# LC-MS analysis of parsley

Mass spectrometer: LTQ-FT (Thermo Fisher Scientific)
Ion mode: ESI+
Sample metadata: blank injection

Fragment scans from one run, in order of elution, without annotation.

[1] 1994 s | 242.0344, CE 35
<mz>98.9859 109.0700 115.9818 120.9323 167.1371 200.8976 205.1171 223.0672 224.0725 224.8417</mz>
<intensity>0.06 0.13 0.06 0.08 0.04 1.00 0.08 0.30 0.18 0.06</intensity>

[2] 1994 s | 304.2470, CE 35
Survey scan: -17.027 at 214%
<mz>169.1967 199.0475 218.8854 241.0781 244.1239 258.1060 259.3011 262.8579 263.9166 280.9625</mz>
<intensity>0.08 0.24 0.15 0.15 0.07 0.11 0.08 1.00 0.15 0.28</intensity>

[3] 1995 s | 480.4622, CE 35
<mz>304.1594 306.3378 379.4173 399.2722 422.0002 434.9551 442.1096 460.4887 462.0702 465.3185</mz>
<intensity>0.44 0.35 0.57 0.32 0.74 0.44 0.29 0.73 0.66 1.00</intensity>

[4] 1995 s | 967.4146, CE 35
<mz>713.7843 943.8038</mz>
<intensity>0.30 1.00</intensity>

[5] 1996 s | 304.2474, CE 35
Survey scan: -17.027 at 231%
<mz>180.0743 250.7202 258.1991 259.0847 259.8615 262.7057 263.9937 276.3344 286.0980 287.0212</mz>
<intensity>0.05 0.06 0.18 0.14 0.05 0.63 0.05 0.08 0.95 1.00</intensity>

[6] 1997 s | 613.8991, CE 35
<mz>354.9600 452.2904 533.1697 534.8436 539.1093 596.8950 597.6314</mz>
<intensity>0.75 0.88 0.46 0.38 1.00 0.38 0.49</intensity>

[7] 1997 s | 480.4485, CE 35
<mz>349.3159 368.0786 391.8102 407.1241 436.4785 437.4917 439.0233 448.4827 461.9790 463.0422</mz>
<intensity>0.52 0.27 0.45 0.25 0.22 0.52 0.24 0.92 1.00 0.45</intensity>

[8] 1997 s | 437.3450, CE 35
<mz>391.2756 391.9481 396.0176 420.1509</mz>
<intensity>0.20 1.00 0.03 0.06</intensity>

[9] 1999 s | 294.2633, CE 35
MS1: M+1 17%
<mz>249.0206 276.0438</mz>
<intensity>1.00 0.03</intensity>

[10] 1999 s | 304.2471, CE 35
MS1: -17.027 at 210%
<mz>190.1041 241.0500 259.0151 261.8113 262.9077 263.9952 272.9210 280.8330 286.0942 286.8612</mz>
<intensity>0.08 0.11 0.17 0.07 0.40 0.04 0.04 0.21 0.43 1.00</intensity>

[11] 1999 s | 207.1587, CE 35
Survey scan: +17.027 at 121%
<mz>88.9090 107.0875 133.0212 145.1113 151.0686 165.9153 189.1273</mz>
<intensity>0.23 0.02 0.51 0.33 1.00 0.02 0.06</intensity>

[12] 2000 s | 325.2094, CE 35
<mz>268.1603 269.1178 278.7540 280.0566</mz>
<intensity>0.47 1.00 0.03 0.03</intensity>

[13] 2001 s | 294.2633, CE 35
<mz>231.0142 249.0701</mz>
<intensity>0.02 1.00</intensity>

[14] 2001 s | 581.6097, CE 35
<mz>364.3765 490.4056 493.6979 534.9437 544.0346 546.1501 561.6113 563.1346 563.7529 567.3837</mz>
<intensity>0.43 0.66 0.18 0.26 0.25 0.35 0.20 1.00 0.25 0.66</intensity>

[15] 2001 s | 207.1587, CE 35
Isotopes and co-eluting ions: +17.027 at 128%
<mz>89.0031 118.9971 133.0091 145.0256 150.9688 165.0685 179.0058 189.0468</mz>
<intensity>0.22 0.04 0.53 0.35 1.00 0.02 0.04 0.10</intensity>

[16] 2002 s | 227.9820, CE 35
<mz>186.8729 191.1240 209.1202 210.0359 210.9763</mz>
<intensity>1.00 0.06 0.11 0.05 0.02</intensity>

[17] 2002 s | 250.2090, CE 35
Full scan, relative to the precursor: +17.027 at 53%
<mz>101.9604 115.9678 173.1693 174.0708 175.9621 187.0888 204.0700 209.0082 231.9562 232.9745</mz>
<intensity>0.13 0.15 0.29 0.91 0.22 0.22 0.55 1.00 0.58 0.69</intensity>

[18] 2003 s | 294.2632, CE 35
<mz>173.0273 249.0598 275.9905</mz>
<intensity>0.02 1.00 0.05</intensity>

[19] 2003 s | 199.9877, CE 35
<mz>96.9062 98.1240 111.0547 158.8608 182.1900</mz>
<intensity>0.03 0.02 0.03 1.00 0.04</intensity>

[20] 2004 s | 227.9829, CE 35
<mz>182.0191 186.8614 191.1408 209.1423 210.1655</mz>
<intensity>0.02 1.00 0.03 0.08 0.09</intensity>

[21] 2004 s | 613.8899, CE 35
<mz>484.0964 515.8366 529.0075 549.3646 568.0530 585.9674 596.0287</mz>
<intensity>0.22 0.36 0.12 0.08 0.15 0.11 1.00</intensity>

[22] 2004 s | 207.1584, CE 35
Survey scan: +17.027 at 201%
<mz>88.9840 119.0898 133.0411 145.0227 150.9650 165.0808 165.9476 189.0882 190.9065</mz>
<intensity>0.22 0.02 0.49 0.35 1.00 0.02 0.04 0.10 0.04</intensity>

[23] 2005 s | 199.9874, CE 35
<mz>110.9782 112.0122 158.9557 181.9928 183.0970</mz>
<intensity>0.02 0.02 1.00 0.05 0.02</intensity>

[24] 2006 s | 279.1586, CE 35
<mz>135.1302 148.9159 167.0078 204.9533 216.0854 221.1794 237.9060 243.2474 261.2092 262.1171</mz>
<intensity>0.02 0.44 0.07 1.00 0.04 0.05 0.03 0.02 0.09 0.02</intensity>

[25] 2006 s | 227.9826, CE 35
<mz>135.0048 182.1117 186.9771 191.1792 209.1255 210.1487 211.0055</mz>
<intensity>0.02 0.02 1.00 0.06 0.09 0.10 0.02</intensity>

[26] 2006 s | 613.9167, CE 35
<mz>355.3818 358.0431 427.2045 516.1741 526.0339 571.7880 572.5807 577.5066 596.0153 596.6956</mz>
<intensity>0.34 1.00 0.59 0.53 0.42 0.37 0.45 0.56 0.96 0.45</intensity>

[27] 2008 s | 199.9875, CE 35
<mz>83.9628 111.0065 158.8236 181.1858 182.2146</mz>
<intensity>0.02 0.03 1.00 0.02 0.03</intensity>

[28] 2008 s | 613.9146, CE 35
<mz>306.1095 372.9295 511.9885 548.2912 558.1547 567.6075 575.7790 596.0680</mz>
<intensity>0.35 0.15 0.43 0.26 0.24 1.00 0.15 0.93</intensity>

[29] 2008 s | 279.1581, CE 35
<mz>148.9926 166.8902 204.8062 219.9204 221.1755 233.1999 237.9080 261.0852</mz>
<intensity>0.28 0.07 1.00 0.03 0.04 0.04 0.03 0.11</intensity>

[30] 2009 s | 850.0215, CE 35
<mz>813.6758 819.6035</mz>
<intensity>0.29 1.00</intensity>

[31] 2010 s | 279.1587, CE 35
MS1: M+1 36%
<mz>95.0827 149.0523 166.9308 201.0357 204.8551 221.1704 233.1293 243.2589 251.0523 261.1361</mz>
<intensity>0.02 0.23 0.10 0.04 1.00 0.03 0.02 0.05 0.04 0.18</intensity>

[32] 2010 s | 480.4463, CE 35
<mz>149.0659 305.9012 359.4201 375.1734 398.8736 417.1532 437.0614 456.2677 461.9942 471.8690</mz>
<intensity>1.00 0.29 0.23 0.61 0.47 0.44 0.99 0.44 0.85 0.62</intensity>

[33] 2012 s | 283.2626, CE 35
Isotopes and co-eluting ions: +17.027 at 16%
<mz>94.8947 96.9800 108.9598 121.0656 135.1490 149.1244 191.1673 247.3027 265.1504 267.1882</mz>
<intensity>0.19 0.08 0.10 0.13 0.21 0.18 0.08 0.55 1.00 0.08</intensity>

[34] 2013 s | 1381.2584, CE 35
<mz>1172.4447 1308.8694</mz>
<intensity>0.84 1.00</intensity>

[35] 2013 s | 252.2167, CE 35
<mz>150.9906 207.0073 210.9822 233.9261 235.0912</mz>
<intensity>0.04 1.00 0.19 0.11 0.02</intensity>

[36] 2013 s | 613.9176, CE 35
<mz>351.1898 426.0375 443.3230 526.9471 577.9977 585.0604 596.4885</mz>
<intensity>1.00 0.61 0.19 0.98 0.37 0.92 0.71</intensity>

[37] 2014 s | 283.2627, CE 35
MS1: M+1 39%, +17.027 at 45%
<mz>81.0167 94.9775 109.0013 120.9667 135.0478 149.0554 163.1475 191.1544 247.2179 265.1707</mz>
<intensity>0.08 0.21 0.14 0.14 0.14 0.17 0.11 0.10 0.40 1.00</intensity>

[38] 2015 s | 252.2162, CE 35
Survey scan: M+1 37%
<mz>150.9740 207.1215 210.8205 223.9550 228.7825 234.1290 235.0935</mz>
<intensity>0.04 1.00 0.23 0.03 0.03 0.16 0.06</intensity>

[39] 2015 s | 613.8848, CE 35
<mz>454.0388 510.0873 567.6499 575.6469 578.1191 597.2756</mz>
<intensity>0.32 0.19 1.00 0.83 0.22 0.71</intensity>

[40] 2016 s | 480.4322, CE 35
<mz>220.1478 366.9219 370.8403 377.2651 379.2205 435.2038 461.7809</mz>
<intensity>0.13 0.15 0.14 0.14 0.30 0.29 1.00</intensity>

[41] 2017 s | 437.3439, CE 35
<mz>148.9007 218.8579 279.8232 390.9926 392.0484 395.9618 419.2849</mz>
<intensity>0.02 0.02 0.03 0.16 1.00 0.03 0.03</intensity>

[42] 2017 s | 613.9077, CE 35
<mz>332.0698 334.9258 358.1967 536.7623 577.7762 590.1089 595.8312 597.1928</mz>
<intensity>0.38 0.35 0.96 0.58 0.30 0.38 1.00 0.38</intensity>

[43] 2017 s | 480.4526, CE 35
<mz>273.0620 333.9387 388.1439 405.1018 416.7861 439.2074 445.2027 462.0892 462.9069</mz>
<intensity>0.24 0.35 0.24 0.32 1.00 0.24 0.41 0.36 0.18</intensity>

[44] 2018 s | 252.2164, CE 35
<mz>176.0038 196.0688 207.0360 209.0348 210.9719 224.1160 229.0177 234.0033 235.1701</mz>
<intensity>0.04 0.02 1.00 0.02 0.14 0.02 0.04 0.13 0.03</intensity>

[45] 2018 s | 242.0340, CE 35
<mz>80.9345 109.1198 123.0720 188.2375 196.0128 200.9767 205.2185 206.2405 223.1432 224.0512</mz>
<intensity>0.12 0.10 0.10 0.10 0.14 1.00 0.16 0.14 0.30 0.55</intensity>

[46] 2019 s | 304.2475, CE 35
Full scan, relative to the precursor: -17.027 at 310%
<mz>199.0166 204.0695 216.1125 218.9849 244.1938 259.1117 262.7207 280.7333 286.3559 287.1190</mz>
<intensity>0.09 0.06 0.05 0.06 0.07 0.20 0.72 0.12 1.00 0.61</intensity>

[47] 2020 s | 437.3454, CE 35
<mz>149.1135 390.9160 391.9921 419.0932</mz>
<intensity>0.02 0.06 1.00 0.03</intensity>

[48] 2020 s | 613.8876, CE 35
<mz>281.2046 357.2142 388.4095 426.9661 499.8260 501.1534 516.4280 526.8990 567.6548 595.6945</mz>
<intensity>0.50 0.84 0.40 1.00 0.31 0.42 0.38 0.71 0.42 0.51</intensity>

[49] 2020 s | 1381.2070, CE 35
<mz>1152.7606 1236.3857 1365.4473</mz>
<intensity>1.00 0.25 0.32</intensity>

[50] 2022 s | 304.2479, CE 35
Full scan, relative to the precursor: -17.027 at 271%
<mz>199.1192 240.9663 258.2744 259.0822 262.0766 262.9456 280.8755 286.1700 286.8948 292.9660</mz>
<intensity>0.16 0.12 0.13 0.15 0.09 0.64 0.11 0.95 1.00 0.06</intensity>

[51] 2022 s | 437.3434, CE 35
<mz>378.2161 391.0135 391.9735</mz>
<intensity>0.03 0.14 1.00</intensity>

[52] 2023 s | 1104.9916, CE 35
<mz>713.7849 1090.5735</mz>
<intensity>0.16 1.00</intensity>

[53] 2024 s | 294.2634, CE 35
<mz>172.9306 231.0783 249.0274 276.1448</mz>
<intensity>0.03 0.02 1.00 0.04</intensity>

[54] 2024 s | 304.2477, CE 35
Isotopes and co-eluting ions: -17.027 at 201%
<mz>170.1519 199.0826 241.1103 258.1540 258.7848 262.7816 275.8783 280.8987 286.1643 287.0193</mz>
<intensity>0.05 0.08 0.14 0.17 0.10 0.54 0.06 0.23 1.00 0.44</intensity>

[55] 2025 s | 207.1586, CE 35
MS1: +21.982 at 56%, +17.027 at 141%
<mz>88.9852 100.8528 118.9657 133.0392 144.9673 151.0870 189.1054</mz>
<intensity>0.19 0.03 0.03 0.52 0.29 1.00 0.09</intensity>

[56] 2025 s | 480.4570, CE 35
<mz>146.8937 388.1989 422.9509 433.9185 435.1385 436.9370 440.0362 461.8890 463.2412</mz>
<intensity>0.64 0.64 1.00 0.33 0.31 0.36 0.73 0.33 0.42</intensity>

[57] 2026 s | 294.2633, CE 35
<mz>172.8792 230.9060 249.0341 252.9991 276.2992</mz>
<intensity>0.03 0.03 1.00 0.02 0.02</intensity>

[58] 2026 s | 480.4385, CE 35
<mz>322.2320 323.9339 326.8896 399.0990 417.2092 433.9468 438.9713 449.8587 463.2090</mz>
<intensity>0.57 0.76 0.79 0.43 0.48 0.65 1.00 0.76 0.36</intensity>

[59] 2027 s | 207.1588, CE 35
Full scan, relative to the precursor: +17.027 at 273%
<mz>89.0278 133.0600 145.0008 151.0951 189.0204</mz>
<intensity>0.15 0.44 0.29 1.00 0.09</intensity>

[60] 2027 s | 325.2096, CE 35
<mz>212.0413 268.1023 269.2525 278.8154 280.0350 307.1777</mz>
<intensity>0.02 0.46 1.00 0.03 0.05 0.04</intensity>

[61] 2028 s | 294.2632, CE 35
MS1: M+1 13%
<mz>248.9679 276.0498</mz>
<intensity>1.00 0.04</intensity>

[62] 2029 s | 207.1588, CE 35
<mz>88.8659 101.0280 106.9619 123.0598 133.0425 145.0312 150.9825 161.0984 165.9494 189.1274</mz>
<intensity>0.18 0.02 0.03 0.03 0.43 0.30 1.00 0.03 0.03 0.10</intensity>

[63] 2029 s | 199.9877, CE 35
<mz>110.9949 158.8548 181.0232 182.0669</mz>
<intensity>0.03 1.00 0.03 0.04</intensity>

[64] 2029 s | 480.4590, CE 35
<mz>237.2844 409.4760 421.5123 435.0410 437.2538 439.6835 447.7613 464.9796</mz>
<intensity>0.16 0.18 0.15 1.00 0.26 0.31 0.30 0.86</intensity>

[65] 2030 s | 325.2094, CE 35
<mz>213.1541 268.1805 269.1922 278.9803 280.0306 307.0039</mz>
<intensity>0.03 0.40 1.00 0.02 0.03 0.02</intensity>

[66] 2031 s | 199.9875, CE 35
<mz>84.0453 110.9603 158.9648 176.8291 182.0390</mz>
<intensity>0.03 0.03 1.00 0.02 0.04</intensity>

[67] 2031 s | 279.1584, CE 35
<mz>149.0387 166.9877 201.1160 204.2446 204.8497 221.2341 233.0365 237.0250 243.0934 261.1263</mz>
<intensity>0.32 0.04 0.03 0.14 1.00 0.03 0.04 0.04 0.03 0.13</intensity>

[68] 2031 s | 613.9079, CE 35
<mz>466.9977 576.3900 586.4384 595.5962</mz>
<intensity>0.42 0.30 0.38 1.00</intensity>

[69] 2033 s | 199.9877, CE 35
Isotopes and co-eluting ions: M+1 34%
<mz>95.1183 100.0581 111.0793 112.0562 158.9195 180.9446 182.0491</mz>
<intensity>0.03 0.02 0.02 0.04 1.00 0.02 0.05</intensity>

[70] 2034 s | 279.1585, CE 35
<mz>148.9367 167.0853 203.9055 204.9331 219.0229 233.1204 238.1643 243.2868 261.1273</mz>
<intensity>0.35 0.06 0.07 1.00 0.03 0.03 0.02 0.04 0.13</intensity>

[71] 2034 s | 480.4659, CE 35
<mz>267.2138 341.1177 408.2349 418.4408 441.1784 443.8660 450.8323 462.1658 463.3944 470.7946</mz>
<intensity>0.08 0.13 0.13 0.10 0.24 0.23 0.24 1.00 0.11 0.09</intensity>

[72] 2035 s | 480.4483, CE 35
<mz>165.9510 379.1343 399.1511 407.9500 434.9640 452.9935 456.9649 462.4215 463.1359 463.9862</mz>
<intensity>0.13 0.31 0.44 0.16 0.17 0.32 0.31 1.00 0.26 0.11</intensity>

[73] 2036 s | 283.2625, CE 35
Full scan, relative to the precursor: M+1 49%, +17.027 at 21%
<mz>95.0145 108.9538 120.8883 123.0852 134.9909 149.1052 163.1508 177.1042 247.1749 265.1754</mz>
<intensity>0.19 0.09 0.07 0.09 0.09 0.13 0.08 0.14 0.36 1.00</intensity>

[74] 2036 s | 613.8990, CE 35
<mz>229.2588 418.1803 430.3085 572.8206 577.9006 578.6630 595.2904</mz>
<intensity>0.24 0.17 0.08 0.17 1.00 0.18 0.55</intensity>

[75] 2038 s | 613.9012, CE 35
<mz>271.0376 485.5105 565.7820 568.2613 572.7764 576.9883 579.1097 593.7644 595.7025 596.3359</mz>
<intensity>0.35 0.35 0.43 1.00 0.33 0.34 0.71 0.36 0.80 0.34</intensity>

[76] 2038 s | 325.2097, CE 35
<mz>212.0878 213.1325 268.1104 269.1397 278.9766 280.0552 307.1949</mz>
<intensity>0.02 0.05 0.43 1.00 0.02 0.04 0.03</intensity>

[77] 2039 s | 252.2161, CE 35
<mz>116.8517 151.0067 207.1776 210.0659 211.0482 212.1159 224.0677 228.9529 234.0614 238.1706</mz>
<intensity>0.02 0.06 1.00 0.04 0.15 0.02 0.02 0.04 0.19 0.03</intensity>

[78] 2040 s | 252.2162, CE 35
<mz>150.9462 207.1363 211.0498 234.0735 235.1478</mz>
<intensity>0.06 1.00 0.11 0.22 0.03</intensity>

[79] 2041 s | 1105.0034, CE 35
<mz>995.4368</mz>
<intensity>1.00</intensity>

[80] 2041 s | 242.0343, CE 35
<mz>135.1141 195.9900 200.9396 205.2154 213.9922 218.9263 223.1662 224.0726 225.0032 232.7528</mz>
<intensity>0.19 0.14 1.00 0.11 0.10 0.12 0.65 0.82 0.09 0.14</intensity>

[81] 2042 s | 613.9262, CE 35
<mz>373.1387 481.3941 487.9608 516.0394 569.7103 577.4855 595.4384</mz>
<intensity>0.74 0.49 0.81 0.40 0.63 0.63 1.00</intensity>

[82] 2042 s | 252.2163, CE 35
<mz>189.0063 207.0459 210.9917 224.2092 228.9836 233.8627 235.2700 236.8084</mz>
<intensity>0.05 1.00 0.20 0.02 0.06 0.14 0.04 0.02</intensity>

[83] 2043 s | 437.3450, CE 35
<mz>280.2054 391.2148 392.0025 392.6723 395.9450 399.7940 406.2597 418.7274</mz>
<intensity>0.02 0.23 1.00 0.03 0.06 0.02 0.04 0.03</intensity>

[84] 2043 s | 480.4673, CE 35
<mz>363.6547 365.0001 399.3933 420.8646 434.2385 435.0673 444.2201 451.4284 462.1343 471.2519</mz>
<intensity>0.35 1.00 0.37 0.21 0.51 0.22 0.37 0.85 0.50 0.73</intensity>

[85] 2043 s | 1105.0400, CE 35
<mz>1005.4192</mz>
<intensity>1.00</intensity>

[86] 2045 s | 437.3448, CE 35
<mz>260.9977 280.1320 390.9432 392.0103 401.0899 419.2560</mz>
<intensity>0.03 0.03 0.15 1.00 0.02 0.06</intensity>

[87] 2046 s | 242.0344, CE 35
<mz>81.0056 121.0135 160.1550 185.1381 198.1734 200.9241 206.2135 214.0522 223.1815 224.1021</mz>
<intensity>0.07 0.07 0.05 0.04 0.05 1.00 0.06 0.04 0.41 0.26</intensity>

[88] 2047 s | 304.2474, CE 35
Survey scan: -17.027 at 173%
<mz>199.0497 219.1278 241.1719 245.0814 258.9778 262.8681 280.7174 285.2503 286.3273 286.9864</mz>
<intensity>0.07 0.05 0.06 0.06 0.11 1.00 0.18 0.07 0.52 0.48</intensity>

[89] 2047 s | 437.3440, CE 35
<mz>149.0399 251.0940 279.9777 391.2999 392.0895 418.7510</mz>
<intensity>0.02 0.02 0.02 0.27 1.00 0.04</intensity>

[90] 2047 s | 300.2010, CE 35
<mz>258.9421 283.2640</mz>
<intensity>0.03 1.00</intensity>

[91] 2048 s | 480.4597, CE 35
<mz>197.1122 283.1816 297.2193 361.9000 364.8940 392.2682 434.7741 449.3589 461.8233 462.5347</mz>
<intensity>0.44 0.25 0.49 0.43 0.27 0.21 0.38 0.43 1.00 0.79</intensity>

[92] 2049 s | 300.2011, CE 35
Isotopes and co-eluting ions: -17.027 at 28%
<mz>282.0376 283.2094</mz>
<intensity>0.04 1.00</intensity>

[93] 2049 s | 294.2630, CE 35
<mz>249.0104 252.9764 276.1084</mz>
<intensity>1.00 0.02 0.04</intensity>

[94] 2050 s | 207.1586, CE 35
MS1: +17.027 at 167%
<mz>89.0242 132.9915 145.0424 151.0476 165.1157 165.9119 179.1754 189.0549</mz>
<intensity>0.19 0.48 0.32 1.00 0.03 0.03 0.03 0.08</intensity>

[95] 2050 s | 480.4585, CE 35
<mz>391.8927 395.8415 438.9601 444.1992 450.8196 456.7304 461.9036 463.1264</mz>
<intensity>0.23 0.24 1.00 0.18 0.76 0.33 0.36 0.75</intensity>

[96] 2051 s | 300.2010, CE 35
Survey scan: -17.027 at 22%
<mz>283.2351</mz>
<intensity>1.00</intensity>

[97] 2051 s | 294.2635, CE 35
<mz>173.0359 231.1340 249.0346 276.1107</mz>
<intensity>0.02 0.03 1.00 0.05</intensity>

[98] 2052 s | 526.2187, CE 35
<mz>304.3140 395.1348 472.8916 481.9642 484.1203 499.2375 507.3770 508.0966 509.4955 510.6945</mz>
<intensity>0.52 1.00 0.58 0.28 0.30 0.80 0.65 0.69 0.48 0.38</intensity>

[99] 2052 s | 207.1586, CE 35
<mz>88.9242 106.9902 123.0903 132.9716 145.0747 151.0044 189.0337</mz>
<intensity>0.17 0.03 0.02 0.46 0.27 1.00 0.07</intensity>

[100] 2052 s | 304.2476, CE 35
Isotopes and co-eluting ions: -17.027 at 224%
<mz>199.0906 199.9777 240.9893 258.1465 259.1279 262.8798 264.0112 268.7048 286.0743 286.8950</mz>
<intensity>0.08 0.05 0.19 0.22 0.12 0.83 0.07 0.06 0.42 1.00</intensity>

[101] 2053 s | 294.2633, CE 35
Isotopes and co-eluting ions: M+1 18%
<mz>249.0405 252.7948 276.0591 277.0786</mz>
<intensity>1.00 0.02 0.03 0.02</intensity>

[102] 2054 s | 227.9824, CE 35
<mz>182.1092 186.9331 191.0335 209.1142 210.0751</mz>
<intensity>0.02 1.00 0.02 0.06 0.06</intensity>

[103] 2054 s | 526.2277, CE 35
<mz>284.1555 301.0505 319.8077 463.8837 479.5574 480.3350 480.9893 491.1138 502.8182 510.9908</mz>
<intensity>0.25 0.25 0.68 0.37 0.82 0.25 0.58 1.00 0.27 0.84</intensity>

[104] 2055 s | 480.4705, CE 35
<mz>386.9529 410.2278 416.6604 435.1746 438.8592 440.0040 452.0999 454.8531 462.2132 463.1523</mz>
<intensity>0.34 0.38 0.48 0.28 0.36 0.96 0.55 0.30 0.46 1.00</intensity>

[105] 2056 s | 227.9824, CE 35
<mz>186.9692 191.2081 209.1497 210.1427</mz>
<intensity>1.00 0.03 0.04 0.05</intensity>

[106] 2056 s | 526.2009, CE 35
<mz>302.1021 424.0550 462.1052 467.3623 480.2774 485.2748 493.2083 497.6870 501.5399 507.7213</mz>
<intensity>0.19 0.25 0.28 1.00 0.25 0.17 0.16 0.19 0.30 0.35</intensity>

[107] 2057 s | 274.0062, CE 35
<mz>94.9848 135.0199 149.0550 217.1748 228.1308 232.8021 244.0691 255.2509 256.3209 257.2351</mz>
<intensity>0.14 0.13 0.19 0.36 0.20 0.33 0.18 0.65 1.00 0.20</intensity>

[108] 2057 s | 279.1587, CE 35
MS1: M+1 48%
<mz>148.9371 166.8384 204.8066 216.2224 219.1801 221.1404 223.0551 232.9275 251.0571 260.7955</mz>
<intensity>0.37 0.08 1.00 0.03 0.05 0.02 0.04 0.03 0.02 0.05</intensity>

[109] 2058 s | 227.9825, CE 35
<mz>186.8913 191.2336 192.1561 209.0611 210.0545 211.0566</mz>
<intensity>1.00 0.03 0.03 0.08 0.07 0.03</intensity>

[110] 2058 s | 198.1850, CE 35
<mz>68.9376 81.0241 92.9823 95.0008 96.9024 100.0116 106.9081 111.0251 113.9555 120.9957</mz>
<intensity>0.59 0.59 0.60 0.43 1.00 0.44 0.79 0.40 0.39 0.71</intensity>

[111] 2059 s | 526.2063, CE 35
<mz>352.1901 358.1404 427.3535 447.9886 453.9373 478.6994 483.7997 484.5521 489.9745</mz>
<intensity>0.57 0.28 0.32 0.46 0.48 0.23 0.35 0.75 1.00</intensity>

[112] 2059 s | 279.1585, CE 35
<mz>95.0576 123.0856 149.0115 155.1570 161.0920 167.0733 204.8357 233.1856 236.9811 261.0919</mz>
<intensity>0.03 0.04 0.35 0.02 0.03 0.08 1.00 0.04 0.05 0.12</intensity>

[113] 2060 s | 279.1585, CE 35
<mz>149.0149 166.9482 204.9019 223.0802 233.2345 237.9397 261.0925</mz>
<intensity>0.31 0.09 1.00 0.04 0.03 0.04 0.11</intensity>

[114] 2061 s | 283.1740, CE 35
<mz>88.9752 94.9616 108.9392 133.0240 135.0243 176.9823 195.0796 239.0793 247.2333 265.1020</mz>
<intensity>0.54 0.20 0.19 1.00 0.20 0.81 0.22 0.25 0.47 0.98</intensity>

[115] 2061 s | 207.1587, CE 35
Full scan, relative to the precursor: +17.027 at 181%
<mz>88.9966 107.0303 119.0848 133.0274 145.0512 150.9767 166.0356 179.0629 189.1135</mz>
<intensity>0.19 0.02 0.02 0.48 0.29 1.00 0.04 0.02 0.09</intensity>

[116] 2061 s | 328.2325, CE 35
<mz>283.2451 286.8739 310.2639</mz>
<intensity>1.00 0.02 0.03</intensity>

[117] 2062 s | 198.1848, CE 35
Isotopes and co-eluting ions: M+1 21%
<mz>69.0326 81.0017 82.9238 92.9984 95.0224 96.9806 107.1017 111.0217 114.0275 121.0387</mz>
<intensity>0.44 0.51 1.00 0.46 0.38 0.96 0.46 0.40 0.32 0.46</intensity>

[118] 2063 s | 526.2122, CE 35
<mz>399.8083 471.9163 479.8614 498.8333 503.9788 507.8405 510.7852</mz>
<intensity>0.47 0.40 1.00 0.67 0.98 0.38 0.47</intensity>
